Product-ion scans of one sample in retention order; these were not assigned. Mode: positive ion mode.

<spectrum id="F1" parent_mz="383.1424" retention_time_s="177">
<mz>84.0444 84.0812 100.0770 110.0708 114.0549 120.0799 122.0586 127.0488 129.1013 130.0478 136.0381 136.0778 138.0898 139.0973 140.0697 156.0772 166.0841 168.0637 170.1147 174.0552 178.0488 178.1309 181.0841 184.0946 185.0952 194.0396 196.0579 202.0491 212.0910 219.0774 220.0601 237.0537 248.0525 249.0531 266.0623 267.0618</mz>
<height>48 31 71 356 32 78 48 35 67 52 69 35 1000 72 48 38 159 86 35 29 45 72 70 243 56 62 29 103 31 29 165 77 562 40 305 49</height>
</spectrum>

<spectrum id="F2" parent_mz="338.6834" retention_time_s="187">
<mz>86.0931 101.1043 103.0523 110.0756 120.0807 121.0825 129.1042 130.0522 147.1097 157.1022 158.1191 160.0448 167.0983 181.0922 182.0785 183.1088 183.1490 184.1111 187.0941 201.1237 202.1269 207.1090 209.0901 211.1095 218.0811 226.1210 229.1221 229.1562 230.0797 244.1234 244.1653 247.1375 253.1161 265.1246 271.0943 336.2205</mz>
<height>90 58 152 84 1000 67 523 82 77 111 84 63 72 62 155 73 132 89 67 62 66 66 67 58 88 66 97 405 62 133 84 79 61 59 64 72</height>
</spectrum>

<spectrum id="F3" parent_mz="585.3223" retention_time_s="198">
<mz>136.0725 143.1148 169.0948 171.1089 185.1651 187.0677 187.1014 187.1347 197.1240 199.1077 200.1385 201.1199 215.1379 219.1303 220.0538 224.1024 225.1212 228.1294 229.1151 229.1525 230.0788 230.1521 243.1332 244.0859 244.1484 245.1090 246.1407 286.1752 287.1710 288.1142 311.1622 327.1636 344.1989 359.1593 425.2378 555.1547</mz>
<height>86 86 88 101 99 152 132 85 106 169 171 186 308 87 86 87 85 314 141 1000 87 116 220 124 96 100 142 181 87 103 94 88 94 86 95 86</height>
</spectrum>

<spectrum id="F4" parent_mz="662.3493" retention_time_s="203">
<mz>86.0987 101.0730 171.1064 173.0903 180.1077 183.1095 187.1430 189.1260 200.1379 211.1069 215.1335 217.0833 228.1337 230.1600 240.1437 243.1317 244.0856 263.1389 267.1477 279.1316 285.1538 286.1565 294.1438 302.1030 304.1435 326.1122 331.1740 338.2205 339.2032 345.1361 358.1515 366.2126 367.2118 384.2215 644.3475 662.3451</mz>
<height>127 125 123 92 96 180 169 95 186 330 215 115 320 105 110 129 91 215 234 800 1000 262 92 92 136 114 103 217 269 103 117 309 130 441 94 94</height>
</spectrum>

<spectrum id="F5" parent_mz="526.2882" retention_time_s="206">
<mz>86.0984 120.0816 129.1003 136.0754 156.0763 159.0765 165.0947 169.1016 171.1142 183.1503 184.0680 187.0699 187.1053 199.1059 199.1803 200.1409 201.1274 203.1032 210.0873 213.1629 215.1351 227.1015 228.1290 229.1524 230.1573 244.1245 258.1379 279.1714 297.1574 310.1752 312.1856 331.1735 356.1293 369.1790 425.7469 526.2908</mz>
<height>175 261 190 625 202 184 184 332 301 200 224 222 264 340 224 278 202 581 192 221 322 407 177 687 165 182 236 242 167 173 215 162 160 172 219 1000</height>
</spectrum>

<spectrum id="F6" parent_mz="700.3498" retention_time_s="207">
<mz>132.1032 147.0750 157.0928 173.1301 183.1496 187.0680 187.1066 200.1371 201.1250 209.0892 215.1369 216.0996 227.1031 227.1787 229.1171 229.1537 230.0754 230.1563 231.1604 243.1353 244.0925 244.1315 245.1135 249.1196 312.1544 325.1716 343.1578 344.1669 357.1046 359.1204 385.1747 458.2090 472.2070 473.2116 697.3625 700.3559</mz>
<height>44 64 49 54 45 58 45 55 86 63 286 49 95 58 64 1000 56 84 56 48 105 102 49 58 52 45 125 49 51 62 66 44 139 95 99 102</height>
</spectrum>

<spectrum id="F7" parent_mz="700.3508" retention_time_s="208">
<mz>129.1026 143.1147 183.1463 185.0891 187.0706 187.1005 188.0664 201.1217 205.0942 212.1475 213.1551 227.1391 229.1174 229.1532 230.1550 243.1309 244.0899 244.1287 245.0723 285.1355 286.1392 287.1295 297.1257 304.0829 317.1155 321.1060 343.1614 385.2037 393.2106 398.1915 444.2055 454.2278 458.1953 472.2015 488.2090 698.3629</mz>
<height>40 52 64 38 39 50 43 72 44 43 39 33 116 1000 149 71 66 99 49 46 101 33 41 40 92 50 154 36 44 41 65 37 92 142 34 36</height>
</spectrum>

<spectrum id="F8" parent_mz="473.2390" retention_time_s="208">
<mz>84.0424 94.0648 110.0655 114.1003 131.1315 132.0796 132.1017 138.0931 143.1168 147.1138 157.1065 159.0856 183.1098 183.1461 200.1373 203.1043 213.0887 214.1226 215.1419 219.0721 228.1367 243.1233 255.0996 256.1088 281.0922 297.1082 298.1094 299.1006 300.1046 315.1253 317.1120 318.1127 335.1209 414.1903 415.1908 473.2365</mz>
<height>76 52 73 76 95 64 60 149 83 67 84 62 83 60 140 80 87 65 142 80 96 56 399 83 86 253 53 606 132 144 1000 226 67 92 106 319</height>
</spectrum>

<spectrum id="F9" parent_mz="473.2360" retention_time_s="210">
<mz>86.0958 113.0745 114.1026 124.0752 129.1034 136.0728 166.0849 180.0988 182.0806 183.1125 185.1562 191.0816 194.1018 195.1102 215.1380 223.0730 229.1486 242.1418 243.1321 255.1024 256.1051 279.1023 281.0945 297.1101 298.1198 299.1002 300.0968 307.1318 315.1174 316.1214 317.1096 318.1112 335.1225 414.1889 456.1790 473.2356</mz>
<height>86 60 176 107 140 53 67 60 138 61 72 57 69 55 168 110 61 85 100 612 90 54 79 560 143 1000 114 55 271 84 950 212 77 107 60 547</height>
</spectrum>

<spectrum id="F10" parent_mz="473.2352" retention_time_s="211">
<mz>84.0823 86.0975 107.0526 114.1033 120.0807 129.1006 131.1302 138.0910 157.1059 159.0896 182.0804 187.1089 197.1274 201.1224 202.0840 215.1371 219.0709 223.0743 229.1213 229.1580 255.1002 256.0999 281.0888 285.1263 297.1096 298.1139 299.1008 300.1029 315.1190 316.1285 317.1124 318.1172 335.1249 414.1862 415.1920 473.2364</mz>
<height>98 141 76 457 65 69 193 93 99 65 71 65 118 60 62 129 88 185 97 64 552 63 91 64 725 142 896 228 313 95 1000 188 64 110 59 522</height>
</spectrum>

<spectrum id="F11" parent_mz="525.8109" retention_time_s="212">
<mz>129.1009 130.0889 136.0737 156.0758 173.1274 186.0869 187.1053 199.1074 201.1213 213.1564 215.1391 217.1345 227.1017 227.1774 229.1531 231.0969 233.1656 245.1125 247.1048 249.1243 263.1354 279.1308 280.1437 281.1197 293.1138 295.1640 297.1862 315.1613 325.1828 326.1660 361.1871 397.2457 425.7506 426.2527 426.7536 444.2147</mz>
<height>126 120 223 105 694 109 248 333 480 106 331 107 310 136 1000 111 91 89 90 100 134 302 88 92 162 202 90 98 114 111 146 226 347 164 108 102</height>
</spectrum>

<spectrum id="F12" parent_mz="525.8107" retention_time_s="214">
<mz>129.1034 136.0767 167.0770 169.0973 173.1271 174.1314 187.1444 199.1088 201.1219 207.1178 211.1356 215.1373 227.0999 228.1025 228.1334 228.1720 229.1182 229.1532 230.1057 230.1566 243.1304 279.1296 300.1860 326.1688 327.1678 346.2288 347.1240 397.2420 398.2452 412.1856 425.7528 426.2625 454.2627 494.2498 523.2672 524.2700</mz>
<height>146 192 57 119 893 160 68 142 406 66 89 218 589 85 79 110 177 1000 56 119 107 157 86 211 57 64 62 185 128 56 440 145 81 59 57 72</height>
</spectrum>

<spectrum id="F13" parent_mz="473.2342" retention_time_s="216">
<mz>86.0976 114.1017 122.0604 124.0762 131.1291 136.0750 138.0907 182.0797 183.0895 197.1256 201.1228 215.1383 223.0744 229.1545 237.0951 243.1319 255.0999 256.1022 281.0898 290.1342 297.1098 298.1155 299.1006 300.1029 301.1058 315.1204 316.1232 317.1108 318.1139 319.1171 325.1060 335.1227 336.1218 414.1873 456.2157 473.2370</mz>
<height>38 126 19 44 45 21 107 87 26 17 20 33 50 17 16 36 270 31 88 17 301 44 894 160 24 179 28 1000 231 34 20 73 24 62 21 193</height>
</spectrum>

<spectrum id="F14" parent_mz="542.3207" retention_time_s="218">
<mz>86.0974 101.0708 116.0778 128.0458 129.1022 136.0742 169.1315 175.1159 180.1009 185.1285 186.1698 187.1038 197.1286 201.0835 201.1191 202.0861 203.0990 209.1029 214.1259 214.1463 215.1312 217.1085 227.1738 229.1169 229.1523 230.1543 243.1334 244.1228 247.1348 267.1229 312.1906 314.1993 342.1964 386.2402 540.2282 542.3176</mz>
<height>48 40 71 45 39 53 43 42 56 40 51 107 76 100 155 55 80 40 50 43 89 45 106 66 1000 98 59 48 48 53 48 45 43 48 49 41</height>
</spectrum>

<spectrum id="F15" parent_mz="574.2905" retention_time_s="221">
<mz>86.0948 103.0519 128.0735 129.0589 136.0794 143.1220 166.0561 169.1003 169.1301 173.1293 180.1031 183.1430 185.0875 185.1635 186.1239 187.1090 187.1387 188.1073 191.1177 201.1218 207.1163 215.1018 215.1389 217.1164 229.1168 229.1525 230.1572 231.0939 236.0571 243.1425 245.1176 267.1271 344.1437 360.1982 395.0800 452.1994</mz>
<height>50 51 48 47 50 51 56 50 46 74 63 52 54 53 65 337 65 60 85 150 65 201 84 51 78 1000 143 63 49 47 49 53 61 52 48 105</height>
</spectrum>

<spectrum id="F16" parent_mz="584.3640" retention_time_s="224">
<mz>124.0766 129.1018 143.1207 155.0774 164.0704 167.0422 180.0994 183.1109 183.1465 186.1230 187.1068 193.0925 199.1790 200.1394 209.0901 211.1434 212.1113 213.0893 215.1390 227.1752 228.1384 228.1766 229.1514 230.1544 233.0950 244.0923 245.1183 258.1417 271.1016 299.1617 303.1653 314.1375 343.1691 370.2413 440.1179 495.2144</mz>
<height>114 159 104 135 109 103 775 112 177 159 97 103 497 113 98 100 106 116 260 204 169 156 1000 169 110 98 158 126 112 109 207 102 101 151 113 103</height>
</spectrum>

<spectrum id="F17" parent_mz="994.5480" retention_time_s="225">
<mz>126.0525 137.0943 185.1049 187.0645 227.1750 249.1527 330.2120 342.2538 354.0728 364.1800 408.2284 421.2851 429.1134 436.1752 504.2531 542.2916 575.3021 603.2606 620.3226 639.2908 657.3716 671.3436 672.3220 678.2188 734.4189 768.3799 769.3806 770.3063 770.3810 771.4015 783.7188 931.3113 980.3960 990.4180 991.4982 994.5450</mz>
<height>35 35 32 42 72 31 38 31 34 34 40 60 35 45 41 34 32 34 36 36 34 37 56 34 39 1000 403 42 124 35 32 38 32 47 45 566</height>
</spectrum>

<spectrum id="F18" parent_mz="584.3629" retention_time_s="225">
<mz>86.0991 116.0705 120.0793 141.0658 147.1125 156.0744 159.0946 166.0872 180.1001 181.0934 182.0808 185.0901 185.1308 186.0800 196.0972 197.1260 199.1045 199.1792 201.1216 212.1005 225.1164 229.1536 230.1548 250.1017 254.1381 254.1818 258.1738 265.1449 284.1949 312.1843 317.1105 330.2015 358.1910 380.1870 421.1757 569.2546</mz>
<height>104 87 73 76 97 82 73 97 347 102 130 80 80 108 137 175 262 124 77 77 101 1000 86 83 105 76 77 91 171 76 77 178 75 78 86 81</height>
</spectrum>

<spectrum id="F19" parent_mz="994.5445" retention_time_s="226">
<mz>116.0688 139.0623 180.0920 299.0963 326.1799 336.1293 359.1577 380.1887 388.1327 443.2511 456.2050 486.2800 508.2440 514.2449 516.1194 540.2402 542.1715 566.1028 574.3102 575.2727 578.2868 605.3773 609.3211 629.1021 632.2296 637.2977 651.1959 668.2213 671.3404 676.3425 768.3725 769.3859 770.3954 881.7260 992.4931 994.5414</mz>
<height>27 41 28 27 27 27 31 31 38 33 26 29 27 28 31 26 27 28 28 34 32 37 27 31 35 43 27 30 36 29 1000 284 71 30 30 385</height>
</spectrum>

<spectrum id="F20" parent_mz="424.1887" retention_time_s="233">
<mz>86.0987 91.0518 112.0385 121.1038 124.0766 129.0964 136.0537 136.0755 138.1032 146.0598 148.0757 153.0376 154.1145 170.0617 171.0864 180.1011 181.1084 187.0391 193.0970 201.1200 205.0912 208.0924 210.0676 228.1114 230.1412 236.0965 241.1215 251.1448 279.0939 280.1117 301.1539 303.1775 335.0597 368.0963 381.1742 406.1305</mz>
<height>55 63 46 78 62 45 68 122 45 85 50 53 46 46 53 1000 64 57 54 65 75 160 47 71 48 48 72 81 60 78 56 60 102 50 49 68</height>
</spectrum>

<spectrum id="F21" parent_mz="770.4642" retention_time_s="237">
<mz>147.0809 180.1026 182.0802 197.1322 201.1210 215.1373 227.1707 229.1173 243.1355 296.1986 297.1548 303.1691 310.2092 316.1839 317.1884 324.2017 328.2245 329.0985 330.1664 331.1602 341.1817 342.2001 343.2029 380.2186 425.2333 427.2956 439.2604 443.2461 455.2797 456.2988 512.3252 538.3203 539.3335 556.3359 557.3346 770.4639</mz>
<height>126 212 97 122 177 1000 209 604 120 149 101 117 166 637 106 104 233 106 132 159 113 938 190 107 166 151 145 370 228 102 104 344 193 559 237 310</height>
</spectrum>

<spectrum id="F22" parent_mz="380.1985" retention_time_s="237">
<mz>72.0813 98.0630 120.0788 124.0739 125.0779 136.1161 138.0926 139.0778 143.1088 147.0717 152.0686 154.0857 156.1391 166.0854 167.1158 171.1154 180.1004 181.1034 183.1478 191.1497 201.0973 203.0747 205.1014 206.1505 210.0533 210.1147 217.0978 228.0536 242.0847 253.0945 254.0912 279.1499 284.1100 291.1660 300.1219 304.1479</mz>
<height>34 36 191 178 40 34 81 44 34 37 52 33 152 47 34 33 1000 76 308 40 66 33 50 37 58 34 51 35 33 48 46 38 39 37 37 35</height>
</spectrum>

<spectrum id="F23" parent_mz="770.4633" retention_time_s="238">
<mz>131.0741 166.0845 182.0820 199.1057 199.1803 201.1166 213.1609 215.1374 216.1430 227.1785 229.1163 229.1597 243.1364 310.2066 314.1994 316.1862 328.2204 330.1531 338.2001 342.2015 398.2319 421.2482 425.2357 440.2501 443.2454 455.2871 456.2942 457.2682 462.1646 466.1858 511.2820 511.3108 538.3226 546.2203 556.3308 770.4659</mz>
<height>94 101 78 146 95 196 76 1000 120 90 441 101 125 171 109 381 179 109 113 514 97 78 120 79 317 164 120 120 79 93 86 88 195 87 385 90</height>
</spectrum>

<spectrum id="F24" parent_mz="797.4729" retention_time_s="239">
<mz>86.0961 169.0948 180.1044 182.0763 185.1678 187.1101 190.0912 199.1058 205.0793 213.1567 214.1623 215.1345 227.1024 228.1056 229.1193 229.1492 246.1439 326.2463 330.1754 338.1992 340.1809 341.1864 342.1317 355.1978 356.2009 367.1579 455.2167 472.2382 473.2379 474.2386 480.1696 552.3472 553.3456 585.3262 665.4157 797.4657</mz>
<height>43 45 38 79 74 94 36 44 35 188 67 32 204 95 42 77 137 41 40 65 178 65 54 74 37 33 110 1000 301 41 36 87 37 93 63 93</height>
</spectrum>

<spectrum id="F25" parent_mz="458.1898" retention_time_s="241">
<mz>86.0980 120.0800 121.0658 124.0749 136.0745 137.0370 137.0809 138.0895 154.0468 157.1001 164.0692 165.0720 166.0262 166.0805 180.0995 182.0786 182.1177 183.0821 183.1436 185.0498 185.1652 186.1220 187.0706 189.0580 192.0989 193.0961 199.1828 227.1248 235.1053 297.1498 312.1075 315.1573 330.1163 332.1608 372.6668 386.1643</mz>
<height>29 32 12 50 266 13 33 11 26 11 1000 88 14 17 66 307 11 12 14 11 49 14 14 16 14 12 60 11 12 12 13 11 21 14 12 13</height>
</spectrum>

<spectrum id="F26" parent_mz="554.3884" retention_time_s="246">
<mz>86.1002 110.0711 123.0409 133.0852 137.0641 145.0892 151.1153 162.0772 164.0641 169.1305 180.1036 187.1421 190.0943 190.1231 199.1808 204.1230 211.1432 213.1626 215.1378 224.0752 227.1722 229.1528 230.1610 241.1244 246.0362 255.1525 257.0952 261.1595 268.1563 270.1161 275.1438 328.2138 330.1093 394.2247 431.1975 432.2091</mz>
<height>169 119 85 135 111 85 90 78 96 79 562 87 80 78 637 82 79 114 385 79 579 1000 263 89 82 167 81 81 86 88 78 92 91 93 260 81</height>
</spectrum>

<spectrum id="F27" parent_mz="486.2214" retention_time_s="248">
<mz>84.0819 108.0439 110.0666 120.0820 124.0745 138.0900 139.0959 140.0694 150.0544 156.0733 164.0683 168.0641 180.0987 181.0971 182.0781 212.0984 229.1538 243.1136 260.1185 271.0988 272.0907 281.1324 285.1170 286.1040 289.1155 303.1273 303.1637 304.1123 340.2010 345.1440 346.1407 349.1364 350.1422 438.3085 466.2890 484.2967</mz>
<height>102 167 124 134 145 758 103 101 158 166 129 739 243 102 576 107 85 83 84 122 137 90 116 153 702 78 79 231 80 1000 272 706 235 162 153 262</height>
</spectrum>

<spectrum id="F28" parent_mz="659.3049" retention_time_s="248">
<mz>124.0763 136.0750 159.0905 166.0860 179.0799 180.0994 184.1495 185.1328 187.1056 199.1718 202.0820 212.1046 215.1367 217.0680 229.1557 235.1011 247.1066 263.1349 286.1456 301.1534 302.1383 303.1650 319.1376 325.1495 332.1564 334.1889 341.1444 342.1459 347.1045 353.1660 355.1568 356.2530 391.1836 409.2476 415.1927 455.2925</mz>
<height>58 68 47 76 53 210 53 47 52 49 184 79 127 66 215 46 50 49 53 99 47 87 53 161 65 46 1000 111 48 51 46 63 47 51 50 67</height>
</spectrum>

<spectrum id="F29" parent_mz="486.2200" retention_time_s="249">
<mz>108.0437 124.0741 129.0987 132.1022 138.0893 150.0520 164.0695 165.0693 168.0641 175.1235 180.1020 182.0806 197.1289 215.1355 226.0815 229.1531 234.0765 244.0936 248.0875 268.0985 270.1132 271.1055 272.0899 285.1227 286.1097 289.1156 290.1303 304.1164 345.1414 346.1440 347.1443 349.1366 350.1412 420.2814 438.2979 484.2963</mz>
<height>207 142 57 77 667 107 65 88 993 65 433 723 68 67 57 71 61 66 71 75 65 157 68 92 141 313 69 152 1000 206 62 542 109 105 64 82</height>
</spectrum>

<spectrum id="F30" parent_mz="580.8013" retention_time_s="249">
<mz>89.0614 116.0690 126.0929 159.0866 166.0912 180.0952 187.1055 187.1451 203.0912 207.1115 213.1217 215.1356 216.1370 224.0924 229.1563 235.1032 244.1349 245.1268 247.1317 249.1611 263.0943 301.1471 303.1658 304.1706 306.0855 317.1087 325.1103 353.1395 358.1994 370.1300 398.2085 432.1953 455.1554 578.2655 578.3223 579.2694</mz>
<height>60 82 68 60 49 173 50 56 76 50 79 1000 82 48 103 54 63 67 63 106 60 60 257 118 52 67 50 56 69 58 63 54 60 54 48 131</height>
</spectrum>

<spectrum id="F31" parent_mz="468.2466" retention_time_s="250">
<mz>95.0585 110.0714 120.0803 124.0770 132.0842 136.0723 142.0648 156.0772 164.0736 166.0850 178.0524 180.1009 181.1035 205.1066 211.1228 212.1286 217.0495 223.1110 225.1368 227.1713 270.1333 271.1428 283.1428 284.1509 285.1586 286.1610 331.1039 343.1642 344.1701 345.1732 346.1771 432.1149 450.1371 466.2827 466.3249 468.2520</mz>
<height>15 129 20 35 15 22 42 89 17 51 15 116 58 21 45 37 15 16 23 17 16 22 47 23 169 43 23 206 1000 166 38 16 20 27 17 61</height>
</spectrum>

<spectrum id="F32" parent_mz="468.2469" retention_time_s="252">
<mz>86.0967 95.0909 110.0705 120.0818 124.0712 132.0791 138.0890 154.0536 156.0757 167.0834 178.1218 180.1013 184.1137 193.1086 201.1237 205.1522 209.0975 211.1225 215.1360 270.1349 271.1401 272.1438 285.1566 286.1616 289.1249 292.1089 301.1546 329.1422 343.1636 344.1690 345.1352 345.1751 346.1764 414.1060 422.2962 466.2984</mz>
<height>31 23 140 47 22 27 25 22 101 31 27 229 23 29 26 23 30 26 30 27 58 36 222 39 27 26 30 31 181 1000 26 219 39 22 60 22</height>
</spectrum>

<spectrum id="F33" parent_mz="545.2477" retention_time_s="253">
<mz>86.0959 120.0854 142.0621 142.0823 159.0898 160.0931 161.0899 171.1132 180.0990 183.1488 187.1057 201.1281 203.0778 204.0845 211.1398 215.0972 228.1379 229.1520 255.1477 286.1419 291.1534 294.1818 298.0936 301.1446 312.1900 318.1862 337.1916 343.1631 363.1979 364.1936 381.2073 382.1600 399.2147 418.1734 457.1497 494.2908</mz>
<height>89 71 304 95 1000 101 86 134 174 214 430 85 233 112 345 67 100 97 89 67 74 168 70 65 100 109 95 71 157 74 306 67 100 75 237 167</height>
</spectrum>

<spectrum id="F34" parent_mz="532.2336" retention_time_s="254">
<mz>110.0700 120.0831 149.0954 164.0684 166.0884 172.0361 180.0986 181.1043 202.0772 205.1041 222.0571 223.0572 228.0723 229.1537 247.0693 248.0710 254.0943 260.0745 261.1560 266.1010 272.0699 274.0880 286.0882 286.1363 298.0934 301.1583 303.1733 317.1801 319.1665 352.1283 378.1472 394.1430 396.1617 410.1512 444.1756 514.2115</mz>
<height>112 107 104 129 102 95 1000 106 130 99 231 110 85 151 144 293 123 110 115 98 133 242 92 88 89 97 152 87 91 131 149 98 167 94 99 132</height>
</spectrum>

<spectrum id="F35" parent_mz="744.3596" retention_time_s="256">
<mz>123.0815 124.0772 145.0492 147.0629 163.0622 173.0909 180.1014 181.1053 202.0882 210.1054 229.1447 237.1541 246.1614 251.1113 253.1199 262.0749 263.1016 301.1533 303.1687 304.1716 305.1081 305.1723 317.1127 318.1120 337.1170 341.1486 354.1435 375.1368 386.1790 411.1410 442.1880 456.3504 503.1999 530.2622 568.1929 728.5839</mz>
<height>16 57 13 12 12 13 883 77 12 14 12 14 18 13 17 13 13 64 1000 242 14 21 105 21 12 14 12 12 13 22 68 13 12 12 12 14</height>
</spectrum>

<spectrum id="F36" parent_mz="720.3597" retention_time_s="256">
<mz>100.0770 166.0910 173.1234 180.0997 186.1298 192.0975 194.1027 211.1393 217.0856 261.1160 263.1419 285.1663 291.1621 303.1661 311.1543 317.1061 341.0841 343.1630 346.1793 380.1227 464.2383 472.2061 473.2003 474.2040 501.2674 522.1592 591.3193 595.2649 596.2279 596.2860 597.2300 597.2815 598.2726 718.3370 718.3962 720.3559</mz>
<height>40 52 43 97 40 54 46 55 45 47 48 47 80 92 40 74 41 68 63 52 46 1000 316 62 40 43 93 162 40 146 41 53 46 45 45 588</height>
</spectrum>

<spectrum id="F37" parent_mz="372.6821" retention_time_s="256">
<mz>96.0758 120.0802 122.0553 124.0748 133.0800 138.0913 142.1595 147.1019 148.0752 151.0552 154.1636 166.1253 170.0563 177.0468 180.1015 181.1015 182.1180 211.1290 211.1844 233.0981 237.1335 243.0730 259.0563 265.1361 281.0935 299.0985 300.0985 301.1461 302.1129 303.1689 314.1578 317.1093 318.1125 343.1599 356.2737 370.2163</mz>
<height>44 48 43 77 48 430 41 52 58 40 48 45 76 37 1000 52 44 53 48 52 42 52 39 41 83 579 106 43 42 81 40 612 119 38 41 37</height>
</spectrum>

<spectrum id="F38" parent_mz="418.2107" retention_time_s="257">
<mz>103.0589 107.0724 120.0795 124.0776 130.0654 131.0747 136.0388 138.0908 144.0787 165.0553 165.0887 166.0838 174.0531 179.0697 179.0940 180.1001 181.1022 222.1149 224.0938 233.1069 234.1125 235.1217 236.1227 247.1232 249.1393 250.1391 262.1069 279.1138 280.1160 293.1269 294.1340 295.1369 296.1404 327.1371 418.2101</mz>
<height>10 38 27 34 17 14 13 17 20 13 11 21 24 14 15 34 16 22 10 22 30 113 30 14 79 22 10 24 14 38 1000 229 27 12 24</height>
</spectrum>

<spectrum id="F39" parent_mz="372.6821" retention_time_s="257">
<mz>110.0752 121.0897 124.0767 126.0942 138.0918 140.0729 165.0775 166.0891 170.0615 171.0631 177.0536 178.1054 180.1008 181.1033 182.1023 182.1596 185.1287 189.0922 211.1393 233.0385 246.1509 268.0412 281.0918 285.0829 299.1017 300.1072 301.1055 302.1639 303.0919 303.1664 312.1427 315.1771 317.1128 318.1143 319.1075 343.1653</mz>
<height>25 24 114 23 193 19 36 30 29 21 30 19 1000 144 24 22 22 19 19 21 23 25 51 35 341 88 20 22 45 59 25 20 839 169 19 26</height>
</spectrum>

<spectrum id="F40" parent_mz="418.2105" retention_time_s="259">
<mz>107.0706 120.0787 124.0747 125.0835 130.0806 131.0659 134.0925 148.0685 166.0844 180.0967 182.0780 205.0945 206.0858 217.0898 221.1040 234.1106 235.1207 236.1284 249.1348 250.1368 259.0610 260.1002 273.2261 277.1233 278.1170 279.1117 280.1116 293.1499 294.1336 295.1386 296.1401 303.1136 309.0780 406.1946 415.3458 418.2115</mz>
<height>18 28 11 14 12 18 11 10 14 37 15 11 15 14 15 14 160 28 48 25 14 13 15 10 16 33 15 14 1000 206 27 12 14 15 12 24</height>
</spectrum>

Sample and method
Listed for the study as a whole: Homo sapiens, Bacteria
MS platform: Orbitrap Fusion
Preparation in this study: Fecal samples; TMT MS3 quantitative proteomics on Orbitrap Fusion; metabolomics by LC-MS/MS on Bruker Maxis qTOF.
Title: UC Severity Multiomics MSV000082094
Repository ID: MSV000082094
